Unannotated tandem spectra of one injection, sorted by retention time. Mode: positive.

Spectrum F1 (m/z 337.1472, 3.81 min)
peak_mz|Height
97.026|99
99.049|118
107.046|94
115.067|104
119.053|123
132.055|123
137.133|132
141.070|104
142.083|104
150.059|94
183.144|160
186.029|99
197.134|104
219.170|99
251.153|118
269.045|137
291.162|118
335.182|1000

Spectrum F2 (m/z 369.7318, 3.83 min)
peak_mz|Height
104.107|142
105.032|204
105.073|120
123.078|131
133.098|153
162.023|150
184.074|1000
217.079|193
239.135|252
258.107|168
274.084|328
281.172|215
283.087|139
352.204|135
367.139|197
367.207|175
367.673|175
368.195|135

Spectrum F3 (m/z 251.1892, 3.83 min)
peak_mz|Height
101.096|417
105.030|683
121.098|400
127.114|400
152.073|400
159.116|417
165.100|417
172.059|400
177.095|433
181.120|383
191.101|650
193.104|433
209.150|583
211.142|450
233.125|383
233.148|1000
249.120|717
249.145|783

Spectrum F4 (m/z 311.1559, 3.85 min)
peak_mz|Height
105.034|79
107.088|76
129.024|74
153.088|81
160.991|107
162.023|122
178.999|157
197.010|148
215.022|183
223.078|1000
232.086|199
250.178|92
269.071|109
293.212|105
295.193|92
301.695|107
302.186|114
309.166|133

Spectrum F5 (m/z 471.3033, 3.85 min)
peak_mz|Height
91.055|29
97.013|27
105.071|75
116.015|42
123.023|28
179.049|47
189.030|39
254.133|43
264.118|25
275.200|54
293.208|42
297.063|45
357.148|1000
358.151|169
359.146|86
399.185|28
453.238|84
454.238|28

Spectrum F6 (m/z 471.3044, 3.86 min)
peak_mz|Height
91.052|65
105.068|110
107.085|51
116.017|83
145.105|58
162.022|75
179.048|97
215.143|55
257.190|78
275.201|225
276.205|166
293.210|309
294.219|67
357.149|1000
358.150|175
368.221|79
453.240|97
454.228|82

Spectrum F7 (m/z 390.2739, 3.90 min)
peak_mz|Height
99.081|35
119.085|61
122.025|28
135.117|84
137.096|36
153.126|43
169.121|31
233.190|103
234.193|42
251.200|1000
252.204|210
253.205|36
269.211|860
270.214|130
271.219|30
344.224|113
372.218|59
373.214|41

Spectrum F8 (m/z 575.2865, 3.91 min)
peak_mz|Height
105.032|193
110.073|106
115.050|102
145.061|114
189.048|146
213.143|106
227.163|102
249.112|98
261.108|662
267.118|106
273.068|106
335.182|193
337.104|1000
337.190|122
338.106|260
365.134|323
366.133|157
541.671|102

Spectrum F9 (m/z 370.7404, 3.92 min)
peak_mz|Height
104.107|445
105.070|168
125.006|121
144.011|182
162.022|171
184.072|1000
273.170|133
282.180|445
319.183|166
319.682|116
351.158|119
351.250|163
353.192|185
362.185|177
368.182|121
368.218|152
369.175|144
369.218|221

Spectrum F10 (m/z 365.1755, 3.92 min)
peak_mz|Height
96.088|489
109.103|574
112.993|511
162.023|532
169.090|574
171.111|489
179.103|489
187.166|489
190.083|511
211.130|489
221.149|532
237.162|489
239.110|553
243.092|915
250.188|766
271.092|553
313.236|596
363.174|1000

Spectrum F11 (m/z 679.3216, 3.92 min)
peak_mz|Height
101.060|56
125.059|113
151.109|54
275.115|56
335.160|56
337.104|595
338.109|161
339.871|56
343.186|60
365.134|1000
366.140|244
367.139|64
368.180|83
382.221|62
446.279|56
466.963|56
518.139|62
525.146|60

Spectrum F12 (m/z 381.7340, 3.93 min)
peak_mz|Height
104.106|650
113.057|280
121.097|290
125.002|250
145.056|280
184.075|1000
187.112|270
195.095|430
245.133|320
261.044|260
309.185|330
326.230|320
349.200|400
367.155|260
374.706|280
377.923|340
379.207|620
380.218|580

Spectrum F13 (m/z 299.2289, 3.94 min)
peak_mz|Height
97.063|105
119.012|61
123.080|63
127.121|61
129.065|318
130.050|1000
131.052|161
132.061|58
135.116|164
147.076|480
148.078|90
153.125|285
155.107|96
170.152|191
208.169|65
236.157|78
253.191|137
282.168|119

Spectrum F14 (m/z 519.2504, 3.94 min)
peak_mz|Height
114.042|149
159.129|134
179.049|164
191.074|129
250.155|139
256.066|124
268.094|124
289.154|144
303.232|239
304.238|184
337.212|129
337.263|204
339.252|314
347.197|139
489.536|169
498.493|129
501.268|129
517.297|1000

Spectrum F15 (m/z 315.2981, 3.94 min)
peak_mz|Height
105.033|301
106.037|75
107.085|110
125.111|46
130.049|62
149.059|1000
149.089|70
183.812|43
199.084|63
199.152|43
203.145|45
212.200|630
212.261|45
213.206|57
214.213|51
216.111|43
300.177|43
308.906|45

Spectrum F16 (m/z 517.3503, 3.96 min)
peak_mz|Height
131.080|385
145.100|471
179.049|346
261.110|443
280.121|327
303.229|490
321.246|1000
339.251|981
340.255|404
397.222|346
450.231|327
454.206|327
483.307|404
498.218|452
500.263|673
501.273|519
515.209|327
515.277|404

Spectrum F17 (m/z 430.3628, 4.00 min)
peak_mz|Height
97.063|400
111.079|274
141.090|558
173.138|337
211.138|326
227.127|1000
227.165|368
228.128|474
243.120|558
245.134|611
311.203|368
357.182|274
377.242|463
393.259|432
395.236|379
413.214|505
414.240|358
428.300|390

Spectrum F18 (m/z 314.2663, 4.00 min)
peak_mz|Height
93.072|49
99.041|53
105.033|456
106.039|51
125.096|80
149.059|1000
150.061|57
153.126|74
171.101|82
171.139|168
217.109|51
238.097|55
239.202|47
245.074|53
255.159|495
256.159|198
257.172|164
286.089|49

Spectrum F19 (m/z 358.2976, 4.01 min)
peak_mz|Height
95.084|193
105.035|193
106.030|83
106.073|114
145.048|200
151.109|86
155.141|152
163.074|1000
195.140|100
236.798|90
280.121|114
281.172|186
282.171|86
299.182|97
307.201|114
310.116|93
313.103|90
355.793|93

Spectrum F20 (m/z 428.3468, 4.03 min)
peak_mz|Height
103.034|605
105.034|684
121.077|763
121.094|632
123.083|1000
127.074|632
129.065|684
131.081|658
185.119|658
197.014|790
226.085|658
227.124|684
238.081|895
270.198|763
339.201|632
369.229|843
369.712|763
374.991|605

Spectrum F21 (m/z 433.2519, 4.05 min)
peak_mz|Height
111.041|198
125.097|139
155.070|885
156.073|192
213.110|291
217.108|429
227.128|1000
228.134|145
231.122|182
245.137|307
345.150|142
383.206|244
389.180|353
390.180|185
401.216|545
413.214|696
414.223|175
415.224|165

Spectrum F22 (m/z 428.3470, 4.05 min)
peak_mz|Height
119.085|161
144.099|146
221.153|100
225.183|111
227.128|1000
237.143|100
243.121|241
245.138|303
249.186|149
258.097|100
264.137|100
288.157|103
310.115|429
311.131|100
359.269|100
413.218|682
423.158|103
426.288|107

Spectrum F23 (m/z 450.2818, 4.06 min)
peak_mz|Height
99.043|62
125.094|62
133.089|64
139.047|78
155.072|164
205.056|62
211.079|67
225.016|62
227.127|240
334.701|76
413.212|109
414.223|81
431.230|104
431.270|81
433.207|1000
434.210|157
435.209|135
447.298|102

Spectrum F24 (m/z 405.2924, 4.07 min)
peak_mz|Height
125.095|153
162.026|198
163.076|174
171.103|264
189.109|248
217.144|731
218.142|174
227.128|636
245.139|1000
246.142|260
265.215|165
347.182|302
351.255|165
369.228|335
387.237|876
388.243|236
389.237|182
389.258|157

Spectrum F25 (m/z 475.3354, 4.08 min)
peak_mz|Height
163.074|364
179.048|786
179.145|222
181.051|188
231.121|169
235.172|169
239.128|253
245.138|169
259.205|218
261.109|368
277.215|372
278.215|161
287.141|161
295.225|506
296.225|283
359.160|157
455.256|199
473.265|1000

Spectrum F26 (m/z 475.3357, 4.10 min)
peak_mz|Height
116.014|33
133.102|30
144.013|41
161.133|47
162.021|116
179.048|1000
179.143|130
180.050|43
181.044|69
197.153|89
198.155|40
261.111|40
277.216|61
279.233|82
295.223|91
296.228|32
457.276|30
473.265|101

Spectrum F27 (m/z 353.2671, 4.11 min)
peak_mz|Height
107.085|394
115.082|410
119.088|410
127.114|377
141.127|394
147.082|394
151.082|443
153.130|377
161.131|574
163.081|410
175.058|394
206.074|410
224.194|394
255.208|1000
256.216|590
282.088|475
351.124|394
351.213|885

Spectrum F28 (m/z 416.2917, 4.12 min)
peak_mz|Height
139.075|99
145.100|47
151.112|88
161.133|45
163.111|74
179.142|43
195.138|59
241.194|66
259.204|209
260.205|74
277.216|809
278.220|128
279.228|50
295.227|1000
296.230|184
370.242|113
398.238|43
400.246|68

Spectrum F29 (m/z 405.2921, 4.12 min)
peak_mz|Height
125.094|102
126.103|54
135.081|45
149.060|53
171.102|160
189.111|120
217.144|306
218.147|45
227.127|267
245.138|289
246.144|45
293.211|49
313.200|42
369.226|253
370.228|76
387.236|1000
388.240|222
389.244|73

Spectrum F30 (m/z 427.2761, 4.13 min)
peak_mz|Height
95.085|560
133.098|520
151.006|460
155.101|500
160.123|520
161.096|460
167.114|540
171.101|460
200.143|500
233.071|840
289.181|480
306.089|480
327.085|520
359.250|540
377.230|840
377.265|480
395.245|480
425.217|1000

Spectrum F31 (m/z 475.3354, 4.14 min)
peak_mz|Height
95.083|76
116.017|192
162.021|295
179.048|1000
179.141|262
180.048|124
181.047|82
197.153|90
227.126|96
261.117|69
263.233|81
279.231|229
281.249|69
297.244|159
299.255|82
459.285|204
460.278|91
473.270|62

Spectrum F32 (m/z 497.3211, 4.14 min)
peak_mz|Height
107.083|176
117.068|237
161.134|180
169.093|146
175.113|153
189.032|146
261.110|720
262.114|153
319.225|889
320.227|199
337.101|349
376.226|153
383.163|1000
384.167|330
385.158|226
459.253|165
461.321|149
480.239|165

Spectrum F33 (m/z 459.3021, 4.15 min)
peak_mz|Height
105.070|167
147.116|140
155.104|148
162.021|163
209.153|151
217.196|193
218.200|144
261.112|140
263.200|738
264.197|197
356.219|201
366.208|182
424.215|1000
425.213|159
441.240|401
442.229|394
443.225|220
457.245|220

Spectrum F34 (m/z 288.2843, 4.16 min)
peak_mz|Height
91.055|67
123.043|43
125.094|41
130.083|80
144.014|44
160.164|41
165.131|49
167.953|49
169.159|269
209.153|43
220.202|64
222.221|161
250.217|92
252.232|1000
253.234|149
260.155|41
270.243|102
280.151|41

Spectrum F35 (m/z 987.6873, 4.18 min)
peak_mz|Height
92.056|60
125.058|82
147.119|78
153.131|84
162.023|104
163.110|74
179.052|92
261.221|110
265.159|66
279.232|235
280.233|100
342.126|60
368.146|54
424.669|54
475.283|1000
476.286|194
477.285|72
766.141|60

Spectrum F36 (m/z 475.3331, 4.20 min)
peak_mz|Height
116.016|47
149.097|29
162.022|54
179.048|52
243.210|48
261.223|42
279.232|771
280.234|118
297.243|1000
298.246|167
299.246|52
372.255|44
382.240|41
455.259|37
457.270|31
458.256|132
459.266|63
473.267|36

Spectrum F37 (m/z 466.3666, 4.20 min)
peak_mz|Height
109.103|125
143.086|113
157.097|135
169.107|90
209.132|129
256.207|96
259.103|116
290.199|90
295.242|93
337.253|212
355.126|103
366.215|90
412.283|1000
413.288|260
414.290|132
430.294|289
431.298|187
448.303|203

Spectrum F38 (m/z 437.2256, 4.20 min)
peak_mz|Height
91.055|181
125.056|161
139.075|174
159.076|174
199.121|168
207.143|174
212.955|174
235.128|235
240.145|174
255.094|168
290.145|195
317.135|255
326.147|235
349.268|168
377.156|1000
378.156|282
391.222|168
435.246|356

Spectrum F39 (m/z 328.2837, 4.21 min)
peak_mz|Height
111.078|410
133.099|460
139.122|260
175.106|340
179.045|300
191.030|250
191.167|290
193.119|320
209.129|270
227.100|260
254.019|260
267.163|410
269.178|1000
270.177|320
288.140|280
290.138|270
293.211|430
315.906|290

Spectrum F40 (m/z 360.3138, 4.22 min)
peak_mz|Height
103.038|47
105.033|242
106.036|106
107.086|39
123.041|47
125.096|39
144.100|146
145.050|178
163.076|1000
164.078|188
181.159|95
226.139|40
227.130|71
235.209|39
283.189|239
301.199|231
305.177|64
358.259|58

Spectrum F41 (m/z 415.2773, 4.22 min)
peak_mz|Height
122.026|538
125.095|296
135.120|233
137.131|152
143.109|175
161.132|215
171.101|251
172.103|166
179.141|332
189.112|381
197.156|314
227.127|1000
228.135|179
255.212|188
279.225|179
295.223|170
397.226|148
398.225|166

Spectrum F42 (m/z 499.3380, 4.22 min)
peak_mz|Height
95.088|124
105.070|124
121.099|173
131.086|156
167.102|196
179.050|153
259.097|260
261.110|428
262.109|159
303.231|636
304.232|231
319.225|116
321.241|1000
322.241|168
406.237|254
465.247|127
497.198|199
497.270|182

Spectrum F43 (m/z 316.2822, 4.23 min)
peak_mz|Height
95.083|84
105.033|363
141.163|80
144.101|160
149.059|864
150.062|74
151.067|70
155.142|168
169.153|88
172.981|58
173.156|52
187.153|66
199.087|52
235.176|52
245.111|94
257.175|1000
258.178|144
281.173|82

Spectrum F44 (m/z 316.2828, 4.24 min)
peak_mz|Height
95.085|93
105.033|469
144.103|93
147.074|89
149.059|855
149.143|54
150.063|114
151.106|54
152.154|84
155.142|84
203.065|54
220.104|54
240.153|65
253.211|56
257.174|1000
258.175|177
307.663|56
314.230|63

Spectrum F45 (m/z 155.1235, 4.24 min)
peak_mz|Height
91.052|36
91.947|32
93.070|34
95.048|35
95.084|81
99.043|84
103.052|58
107.086|89
109.064|55
109.101|1000
110.103|249
113.065|34
119.086|107
127.109|36
137.019|28
137.096|312
138.099|49
145.020|31

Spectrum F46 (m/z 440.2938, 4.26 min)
peak_mz|Height
131.084|209
157.104|220
169.096|243
185.136|220
205.123|254
209.087|198
255.219|215
273.177|232
273.223|198
283.202|277
301.215|345
319.225|1000
320.231|277
335.124|203
352.128|288
394.244|254
407.240|220
411.130|198

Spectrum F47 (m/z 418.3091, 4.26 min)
peak_mz|Height
105.069|30
122.025|29
135.116|25
147.117|38
161.130|27
163.145|40
165.124|22
243.208|21
261.221|48
279.232|1000
280.235|223
297.242|743
298.247|147
299.251|21
372.257|58
400.249|39
401.237|25
403.265|21

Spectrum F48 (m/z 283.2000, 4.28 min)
peak_mz|Height
97.106|32
102.046|29
103.054|27
107.049|1000
108.054|112
110.106|27
121.065|32
129.071|48
133.066|36
147.079|82
148.079|27
153.090|35
171.088|33
189.127|343
190.130|29
195.102|60
225.125|27
240.073|28

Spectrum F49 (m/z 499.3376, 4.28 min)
peak_mz|Height
105.070|121
119.086|104
129.069|93
131.086|101
147.115|89
162.022|92
171.116|251
179.048|90
219.172|143
267.211|90
285.221|352
303.232|1000
304.232|202
321.242|974
322.246|186
385.180|105
482.256|208
497.195|86

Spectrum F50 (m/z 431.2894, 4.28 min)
peak_mz|Height
97.100|44
107.086|66
117.068|44
125.095|84
145.102|23
161.131|25
171.100|57
189.112|34
227.127|890
228.131|127
245.138|568
246.141|92
255.210|250
273.221|34
397.223|399
398.226|71
415.233|1000
416.235|162

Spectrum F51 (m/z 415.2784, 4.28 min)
peak_mz|Height
105.070|43
107.086|47
125.099|137
147.116|50
171.101|118
189.112|126
227.126|346
228.130|78
243.212|75
261.221|96
279.231|1000
280.235|73
297.241|892
372.252|75
379.243|49
397.220|141
412.306|720
413.311|833

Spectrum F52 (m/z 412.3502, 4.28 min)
peak_mz|Height
93.068|238
125.097|281
129.076|201
147.114|206
159.117|185
171.099|635
189.113|222
189.164|217
215.180|190
227.076|222
227.128|1000
228.128|429
233.191|201
251.203|233
335.222|408
362.272|190
397.220|810
410.285|238

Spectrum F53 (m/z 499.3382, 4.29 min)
peak_mz|Height
105.070|124
117.071|88
129.068|93
143.083|104
147.118|98
171.115|180
179.047|109
189.125|135
201.164|130
219.174|90
261.108|131
267.210|106
285.221|278
303.231|623
304.236|265
321.242|1000
322.243|274
482.258|192

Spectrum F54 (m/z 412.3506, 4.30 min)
peak_mz|Height
107.086|640
121.102|324
125.096|338
133.097|294
144.103|434
157.048|507
171.099|434
189.112|846
191.176|485
227.129|853
233.188|353
297.112|206
321.125|206
335.221|566
336.215|265
397.219|456
398.243|213
410.287|1000

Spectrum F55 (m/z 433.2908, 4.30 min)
peak_mz|Height
107.086|46
125.096|51
171.101|46
183.098|48
189.107|58
227.128|829
228.130|146
241.146|46
245.137|549
246.142|66
255.212|65
259.149|51
397.222|290
398.229|82
415.232|1000
416.237|212
417.237|46
431.241|108

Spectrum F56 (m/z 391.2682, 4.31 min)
peak_mz|Height
111.079|79
116.019|104
130.051|51
162.021|405
177.164|66
195.174|1000
196.177|147
213.192|66
241.100|57
270.187|89
288.204|62
292.157|53
298.184|255
300.161|79
374.199|389
375.201|68
389.192|108
389.240|57

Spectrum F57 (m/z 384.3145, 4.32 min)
peak_mz|Height
94.072|295
109.067|274
128.997|284
145.053|453
161.129|389
163.149|853
165.128|347
203.133|274
209.103|316
230.018|295
237.099|410
254.155|274
260.117|442
268.162|284
278.129|347
343.149|316
347.220|379
363.207|1000

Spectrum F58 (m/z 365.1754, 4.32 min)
peak_mz|Height
100.083|240
161.126|230
183.065|410
183.138|280
201.077|250
203.145|230
209.156|260
237.105|320
243.106|380
245.077|230
246.227|240
269.137|270
279.057|280
327.185|400
341.163|230
345.192|570
350.190|230
363.203|1000

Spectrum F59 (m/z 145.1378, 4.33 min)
peak_mz|Height
97.061|84
97.990|96
103.074|1000
104.078|69
105.068|77
109.102|176
115.052|77
115.074|414
117.090|532
118.025|96
118.097|203
125.980|80
127.110|142
129.076|142
134.038|84
135.104|77
136.046|96

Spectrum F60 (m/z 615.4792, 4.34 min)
peak_mz|Height
110.971|100
163.113|100
183.067|438
184.138|108
187.064|104
201.077|281
217.039|100
219.089|277
221.085|104
237.104|208
319.126|138
345.195|304
363.206|1000
364.211|146
471.303|181
489.308|365
490.316|196
533.310|123

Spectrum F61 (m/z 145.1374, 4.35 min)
peak_mz|Height
91.983|213
97.096|202
103.074|1000
104.078|223
107.085|255
109.102|223
115.074|691
117.090|894
118.064|234
126.072|287
128.001|202
128.120|213
129.065|213
130.052|255
141.042|223
143.123|223

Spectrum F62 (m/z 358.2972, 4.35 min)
peak_mz|Height
105.032|418
145.048|137
149.063|70
157.086|85
163.075|1000
164.081|85
165.113|76
195.138|70
198.154|79
215.159|158
221.114|110
221.164|82
240.229|76
282.926|76
283.197|73
299.190|122
324.233|82
356.273|116

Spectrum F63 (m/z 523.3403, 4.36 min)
peak_mz|Height
117.068|246
119.084|254
129.071|205
131.085|235
143.083|186
147.083|224
159.080|182
162.017|155
179.048|224
197.134|167
221.131|152
233.148|182
239.145|167
257.152|193
327.229|610
345.242|1000
506.258|239
521.310|144

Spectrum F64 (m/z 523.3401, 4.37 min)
peak_mz|Height
105.071|165
119.083|203
131.086|327
133.100|219
171.115|215
173.135|260
179.047|157
213.123|194
233.154|174
239.144|165
257.154|314
309.223|157
327.230|384
345.241|1000
346.245|418
420.253|207
506.259|376
521.327|190

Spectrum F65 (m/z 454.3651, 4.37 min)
peak_mz|Height
130.092|674
135.115|605
145.045|581
178.997|581
186.113|628
227.126|1000
230.036|558
231.129|558
261.105|581
273.180|558
278.065|767
290.274|581
367.273|558
437.286|790
451.272|697
452.218|884
452.272|767
452.301|1000

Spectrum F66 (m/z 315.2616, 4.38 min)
peak_mz|Height
105.033|277
129.068|99
130.049|191
134.093|59
136.076|56
147.076|128
149.059|1000
150.062|61
186.182|90
195.168|56
196.105|65
235.023|59
248.237|95
266.254|61
277.214|59
278.248|302
279.250|151
281.223|72

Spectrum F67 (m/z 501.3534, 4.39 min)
peak_mz|Height
105.070|182
117.070|105
131.084|146
162.018|133
179.047|298
261.107|390
265.145|108
269.220|133
287.237|128
305.245|1000
306.249|128
323.257|666
324.262|233
467.262|115
483.269|115
483.294|149
484.279|126
499.220|108

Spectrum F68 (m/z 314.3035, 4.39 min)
peak_mz|Height
95.085|48
105.033|272
121.031|48
129.065|41
130.051|97
141.077|41
149.059|1000
150.062|102
151.143|41
161.092|41
211.090|43
250.205|41
270.099|50
277.213|68
278.248|81
294.247|45
296.088|45
297.211|61

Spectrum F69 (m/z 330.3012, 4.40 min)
peak_mz|Height
77.068|51
105.033|245
149.059|1000
150.061|92
169.162|82
171.101|69
175.109|51
187.168|53
193.122|90
211.134|217
242.095|59
246.130|57
259.713|59
271.191|446
272.195|76
275.201|80
293.210|84
294.224|84

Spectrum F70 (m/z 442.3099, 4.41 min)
peak_mz|Height
105.070|262
107.085|143
117.069|129
131.085|117
171.118|147
187.152|113
201.166|117
205.154|154
207.134|129
208.138|110
285.221|444
286.220|152
303.232|1000
304.234|264
321.241|807
322.246|232
396.258|244
425.247|152

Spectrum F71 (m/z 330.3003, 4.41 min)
peak_mz|Height
105.033|209
133.101|66
135.115|89
149.060|1000
150.059|115
155.108|120
157.121|173
171.106|76
245.133|64
261.108|81
271.189|191
272.192|79
275.200|142
277.174|99
293.212|163
294.213|160
305.140|71
311.221|132

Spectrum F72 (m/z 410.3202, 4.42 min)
peak_mz|Height
105.070|464
107.085|411
115.057|464
151.114|500
168.146|429
181.089|482
203.176|464
231.165|464
240.162|661
241.088|571
249.186|946
252.099|429
351.210|643
352.220|625
356.209|446
373.226|464
407.256|429
408.265|1000

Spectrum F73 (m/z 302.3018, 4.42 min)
peak_mz|Height
106.067|27
112.076|20
183.173|64
200.201|39
201.202|24
236.237|210
237.239|25
246.222|22
248.239|37
249.222|49
264.232|37
266.248|1000
267.252|224
268.254|20
284.259|81
285.265|40

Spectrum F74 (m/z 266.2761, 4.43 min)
peak_mz|Height
99.002|462
109.096|481
119.075|481
136.072|827
136.111|500
137.075|442
151.031|442
189.125|481
207.105|442
209.116|577
218.100|519
234.226|519
236.098|500
236.240|481
237.171|557
248.197|462
258.097|557
264.234|1000

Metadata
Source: Homo sapiens
Acquired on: maXis
This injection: material: skin swab
Study: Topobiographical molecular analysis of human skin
